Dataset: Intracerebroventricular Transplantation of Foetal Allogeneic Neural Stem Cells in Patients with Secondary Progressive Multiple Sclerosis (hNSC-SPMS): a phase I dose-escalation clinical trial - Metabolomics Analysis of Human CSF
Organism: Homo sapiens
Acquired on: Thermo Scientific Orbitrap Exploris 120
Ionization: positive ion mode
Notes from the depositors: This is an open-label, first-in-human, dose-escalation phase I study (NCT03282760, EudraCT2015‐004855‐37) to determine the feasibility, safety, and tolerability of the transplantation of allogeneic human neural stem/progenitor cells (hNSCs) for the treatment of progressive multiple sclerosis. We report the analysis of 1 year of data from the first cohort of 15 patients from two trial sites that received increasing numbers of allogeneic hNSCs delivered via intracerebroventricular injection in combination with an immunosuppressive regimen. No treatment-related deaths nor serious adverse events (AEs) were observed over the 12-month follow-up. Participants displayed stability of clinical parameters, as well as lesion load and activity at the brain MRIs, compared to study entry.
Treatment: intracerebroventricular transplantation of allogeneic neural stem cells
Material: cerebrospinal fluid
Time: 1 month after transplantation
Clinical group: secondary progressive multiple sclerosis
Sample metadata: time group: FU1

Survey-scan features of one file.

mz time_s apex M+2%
214.0035 52 7.0e4 -
119.0295 52 5.8e4 -
128.9509 53 8.7e4 -
190.9875 53 1.3e5 -
160.9643 53 1.2e5 -
140.9958 53 7.7e4 -
204.1230 53 2.3e5 -
169.9773 53 6.7e4 -
176.9719 53 6.1e4 -
173.0420 54 2.6e5 -
140.9872 54 1.3e5 -
135.0030 54 7.1e4 -
133.0319 54 1.8e5 -
148.0427 54 1.7e5 -
230.9825 54 1.1e5 -
147.0288 54 5.8e5 -
193.0343 54 5.4e5 -
137.0459 54 5.3e5 -
175.0237 54 5.3e5 -
285.9848 54 5.1e5 -
230.9902 54 5.0e5 -
157.0131 54 3.4e5 -
212.0078 54 3.2e5 -
236.9982 54 2.8e5 -
246.9535 54 2.7e5 -
233.9821 54 2.5e5 -
291.9760 54 2.4e5 -
436.9853 54 2.2e5 -
460.9627 54 2.1e5 -
139.0026 54 1.9e5 -
442.9766 54 1.9e5 -
262.1286 54 1.5e5 -
282.9302 54 1.5e5 -
328.9834 54 1.4e5 -
306.9859 54 1.4e5 -
429.0253 54 1.4e5 -
153.4989 54 1.3e5 -
229.1547 54 1.3e5 -
225.9797 54 1.3e5 -
165.0070 54 1.2e5 -
295.9743 54 1.2e5 -
166.0532 54 1.1e5 -
290.9784 54 1.1e5 -
174.0341 54 8.9e4 -
291.9875 54 8.5e4 -
284.1340 54 8.5e4 -
297.9712 54 8.1e4 -
262.9979 54 8.1e4 -
305.9673 54 7.9e4 -
537.1498 54 7.5e4 -
157.0208 54 7.5e4 -
344.9211 54 7.4e4 -
256.1027 54 6.6e4 -
261.0092 54 6.3e4 -
335.9776 55 5.6e5 -
153.0407 55 4.4e5 -
332.2877 55 3.5e5 -
152.0473 55 2.3e5 -
250.0380 55 2.1e5 -
145.5128 55 2.1e5 -
292.9591 55 1.8e5 -
219.9665 55 1.7e5 -
113.0348 55 1.3e5 -
205.0287 55 1.3e5 -
307.0241 55 1.2e5 -
269.9696 55 1.1e5 -
144.4937 55 1.1e5 -
286.9832 55 1.0e5 -
245.0768 55 9.0e4 -
224.1281 55 8.5e4 -
491.8925 55 7.2e4 -
166.0072 55 6.7e4 -
125.0710 55 6.2e4 -
269.2475 55 5.5e4 -
136.0758 55 1.9e5 -
260.9724 55 1.8e5 -
341.3051 55 1.4e5 -
177.1023 55 1.2e5 -
375.9962 55 1.1e5 -
201.9558 55 8.3e4 -
123.0442 55 7.5e4 -
133.0496 55 5.5e4 -
240.9872 55 5.3e4 -
313.2738 55 8.0e5 -
261.0581 55 2.9e5 -
133.5148 55 1.9e5 -
229.9746 55 1.3e5 -
147.0441 55 9.7e4 -
162.0761 55 9.2e4 -
173.0808 55 6.5e4 -
83.0856 55 5.7e4 -
448.2907 56 3.7e5 -
353.2663 56 8.7e4 -
171.1128 56 6.6e4 -
119.5174 56 5.7e4 -
90.5071 56 4.3e5 -
86.0601 56 5.9e4 -
205.0641 56 4.4e5 -
359.3157 56 3.7e5 -
181.0529 56 3.3e5 -
369.3516 56 9.1e4 -
87.5057 56 5.3e4 -
327.0800 56 1.5e5 -
200.5255 56 6.4e4 -
189.0175 56 5.5e4 -
305.0980 57 3.6e5 -
148.0605 57 8.1e4 -
88.0044 57 6.4e4 -
359.0174 57 5.8e4 -
170.9816 57 8.1e4 -
142.9665 57 7.7e4 -
71.0290 57 5.9e4 -
355.0699 57 1.4e5 -
214.0035 57 5.5e4 -
83.5359 58 8.3e4 -
101.0118 58 7.1e4 -
119.0295 58 7.0e4 -
314.2771 58 1.8e5 -
107.0199 59 1.2e5 -
391.0912 59 1.2e5 -
327.2531 59 7.4e4 -
556.1729 59 7.3e4 -
241.2162 59 5.8e4 -
373.0981 59 3.4e5 -
237.2213 59 1.1e5 -
120.0809 60 2.4e5 -
86.0966 60 8.5e5 -
98.0161 60 6.1e4 -
223.0636 60 8.0e5 -
297.0825 60 3.9e5 -
508.1887 61 6.6e4 -
98.0160 61 6.5e4 -
119.0295 62 8.2e4 -
174.9567 62 5.3e4 -
224.0633 62 1.4e5 -
73.5318 62 1.1e5 -
244.9981 62 5.5e4 -
90.0551 62 1.2e5 -
299.0793 62 6.8e4 -
101.0116 63 6.6e4 -
109.5155 63 6.0e4 -
90.5071 63 4.3e5 -
197.9848 63 1.6e5 -
200.0004 64 1.2e5 -
196.1543 64 6.1e4 -
296.0380 64 5.7e4 -
100.0141 64 2.0e5 -
595.1559 64 6.5e4 -
87.5057 64 5.1e4 -
343.2116 64 3.7e5 -
225.0604 64 9.0e4 -
595.1376 64 8.8e4 -
284.2665 64 7.5e4 -
151.0965 64 2.1e5 -
389.1119 64 1.5e5 -
173.0784 65 6.1e5 -
129.0660 65 7.7e4 -
256.2352 65 7.0e4 -
98.0162 65 6.5e4 -
99.5144 65 6.4e4 -
107.0199 65 1.5e5 -
218.1387 65 5.2e4 -
153.0659 66 2.4e5 -
112.5197 66 5.6e4 -
668.1774 66 7.0e4 -
298.2458 66 5.0e4 -
90.5073 67 3.6e5 -
232.9801 67 4.4e5 -
204.0267 67 9.5e4 -
209.9642 67 5.4e4 -
89.0109 67 5.4e4 -
90.5071 68 4.0e5 -
119.0294 68 9.2e4 -
112.5197 68 6.3e4 -
308.8579 68 5.2e4 -
217.9566 68 1.2e5 -
194.0424 68 6.9e4 -
257.2111 69 6.3e4 -
119.0294 69 8.2e4 -
204.9853 69 6.9e4 -
158.1539 69 6.8e4 -
116.0528 70 1.8e5 -
119.0294 70 1.1e5 -
113.0295 70 6.1e4 -
745.1544 71 5.0e4 -
160.9704 71 5.4e4 -
143.9590 72 6.8e4 -
234.9471 72 1.6e5 -
101.5089 72 1.5e5 -
213.0758 72 7.2e4 -
98.0162 72 6.5e4 -
101.0102 72 5.9e4 -
81.5206 72 2.6e5 -
77.0011 73 6.2e4 -
87.5058 73 5.7e4 -
90.5071 73 4.0e5 -
115.9642 73 1.7e5 -
465.1271 73 1.9e5 -
593.1581 74 2.0e5 -
147.0553 74 9.7e4 -
429.0887 74 5.5e4 -
119.0857 74 5.5e5 -
96.9610 74 5.6e4 -
360.3190 75 8.8e4 -
68.9935 75 5.0e5 -
90.5071 76 3.7e5 -
101.0118 76 7.0e4 -
78.9990 76 6.5e4 -
119.0295 77 8.9e4 -
90.5073 77 3.5e5 -
119.5280 77 9.7e4 -
113.5281 77 6.9e4 -
270.2145 77 5.4e4 -
120.0890 77 7.1e4 -
130.9046 77 5.0e4 -
185.9633 77 5.0e4 -
90.5071 78 3.6e5 -
91.0060 79 7.9e4 -
128.9044 79 5.9e4 -
87.0806 79 2.5e5 -
225.0429 79 5.8e4 -
130.9665 79 2.5e5 -
108.5177 79 1.2e5 -
120.0237 79 6.8e4 -
125.5356 79 5.2e4 -
90.5071 80 3.9e5 -
265.2526 80 8.0e4 -
181.9960 80 6.3e4 -
119.0294 80 9.5e4 -
98.0161 80 8.1e4 -
86.5057 80 5.4e4 -
112.5194 80 5.0e4 -
344.2149 80 9.0e4 -
91.0277 80 6.4e4 -
101.0963 80 1.7e5 -
148.0185 81 5.9e4 -
702.2141 81 5.6e4 -
79.0179 81 2.4e5 -
143.9590 81 7.3e4 -
267.2683 81 5.8e4 -
171.9930 81 3.3e5 -
99.5145 81 6.7e4 -
156.9660 82 1.4e5 -
131.9037 82 6.9e4 -
112.5193 82 6.3e4 -
143.0396 83 1.0e5 -
113.0295 83 5.8e4 -
239.2370 83 1.4e5 -
480.1573 83 1.1e5 -
86.0064 83 1.0e5 -
173.0808 83 6.9e4 -
283.2632 83 3.2e5 -
84.0809 83 1.2e5 -
90.5071 84 4.0e5 -
148.9770 84 2.3e5 -
91.5048 84 1.7e5 -
99.5313 84 1.3e5 -
555.1763 84 8.1e4 -
143.9589 84 6.3e4 -
259.8943 84 5.4e4 -
341.2687 84 1.2e5 -
130.0080 84 9.1e4 -
87.5058 84 6.5e4 -
224.0670 84 6.4e4 -
139.9633 85 2.5e5 -
117.0548 85 1.2e5 -
282.2792 85 7.2e4 -
109.1014 85 6.3e4 -
110.5417 85 5.5e4 -
140.9618 85 8.0e4 -
99.5155 85 5.1e4 -
276.8967 86 1.0e5 -
158.0029 86 4.0e5 -
154.9669 86 1.1e5 -
155.1067 86 7.1e4 -
182.9618 86 5.5e4 -
107.0199 86 1.8e5 -
98.0161 86 7.5e4 -
103.0392 87 2.3e5 -
70.0125 87 1.5e5 -
281.2475 87 1.5e5 -
119.0294 87 8.3e4 -
456.1682 87 8.5e4 -
282.9104 87 7.1e4 -
374.0975 87 6.4e4 -
97.9690 87 5.3e4 -
115.9642 87 1.5e5 -
120.0809 87 3.9e5 -
167.0896 87 3.5e5 -
99.0443 88 1.1e5 -
142.9591 88 9.4e4 -
176.0134 88 8.3e4 -
171.1014 88 5.2e4 -
111.0442 88 5.1e4 -
257.2475 89 6.5e4 -
159.0652 89 5.8e4 -
200.9723 89 2.6e5 -
143.0339 89 1.2e5 -
303.2530 89 9.0e4 -
90.5071 89 3.9e5 -
263.2370 89 6.1e4 -
149.0449 90 1.1e5 -
101.0118 90 7.4e4 -
255.2319 90 3.2e5 -
299.0618 90 1.1e5 -
298.0816 90 8.8e4 -
119.0295 90 9.8e4 -
305.8995 90 6.8e4 -
101.0599 90 7.2e4 -
193.9300 90 6.9e4 -
188.0004 91 1.1e5 -
183.9885 91 2.0e5 -
167.9634 91 1.2e5 -
135.0805 91 7.5e4 -
151.9497 91 2.0e5 -
167.0554 91 1.8e5 -
107.0199 91 1.6e5 -
143.9590 91 7.2e4 -
99.5146 91 6.3e4 -
112.5279 91 5.2e5 -
142.9619 91 1.3e5 -
159.9648 91 9.1e4 -
667.1770 92 1.1e5 -
466.1276 92 5.5e4 -
98.0161 93 6.6e4 -
157.9738 93 9.2e4 -
90.5071 93 4.2e5 -
241.8839 94 5.3e4 -
169.9603 94 8.4e4 -
173.0808 94 6.6e4 -
100.0759 95 6.7e5 -
121.0649 95 4.6e5 -
176.9719 95 3.5e5 -
99.5144 95 6.4e4 -
113.0295 95 5.9e4 -
119.0294 95 8.1e4 -
113.0599 96 7.1e4 -
119.0294 96 8.5e4 -
122.0683 96 5.9e4 -
98.0162 97 7.7e4 -
284.2948 97 5.7e4 -
185.0808 97 7.0e4 -
87.0918 97 5.3e4 -
87.5056 98 5.9e4 -
161.9696 98 7.3e4 -
173.0807 99 8.7e4 -
112.5196 99 5.3e4 -
143.9590 99 6.5e4 -
119.0294 100 7.1e4 -
304.8915 100 8.7e4 -
129.0547 101 8.1e4 -
292.3757 101 6.6e4 -
136.0618 101 1.2e5 -
215.0162 101 1.1e5 -
204.9668 102 7.7e4 -
239.2006 102 5.0e4 -
114.9717 102 1.4e5 -
146.0529 102 6.8e4 -
143.0703 102 5.4e4 -
113.0295 102 5.3e4 -
441.1886 103 8.9e4 -
170.4879 103 6.2e4 -
186.9562 103 6.7e5 -
126.0551 103 1.1e5 -
145.0352 103 5.6e4 -
240.1806 104 4.0e5 -
156.0421 104 8.0e4 -
90.5071 104 3.9e5 -
199.9879 104 2.4e5 -
247.1665 104 1.6e5 -
233.0995 104 7.5e4 -
149.9558 105 8.6e4 -
123.0554 105 5.5e4 -
219.1068 106 2.1e5 -
232.1543 106 1.6e5 -
159.0258 106 1.3e5 -
277.1258 106 2.4e5 -
173.1284 106 2.2e5 -
235.2057 106 7.9e4 -
166.0862 106 7.8e4 -
247.1152 106 9.3e4 -
195.1104 106 7.6e4 -
221.0346 106 6.4e4 -
189.9798 106 5.5e4 -
153.1386 106 5.2e4 -
157.0835 106 2.9e5 -
247.1289 106 2.3e5 -
303.8838 106 8.8e4 -
174.1125 106 7.3e4 -
147.9774 106 6.3e4 -
151.0754 106 5.5e4 -
123.9645 107 8.2e5 -
190.9793 107 3.8e5 -
147.0377 107 2.3e5 -
277.1047 107 1.8e5 -
153.9485 107 1.4e5 -
136.1121 107 1.2e5 -
144.1019 107 5.9e4 -
275.1101 107 2.0e5 -
187.1441 107 1.9e5 -
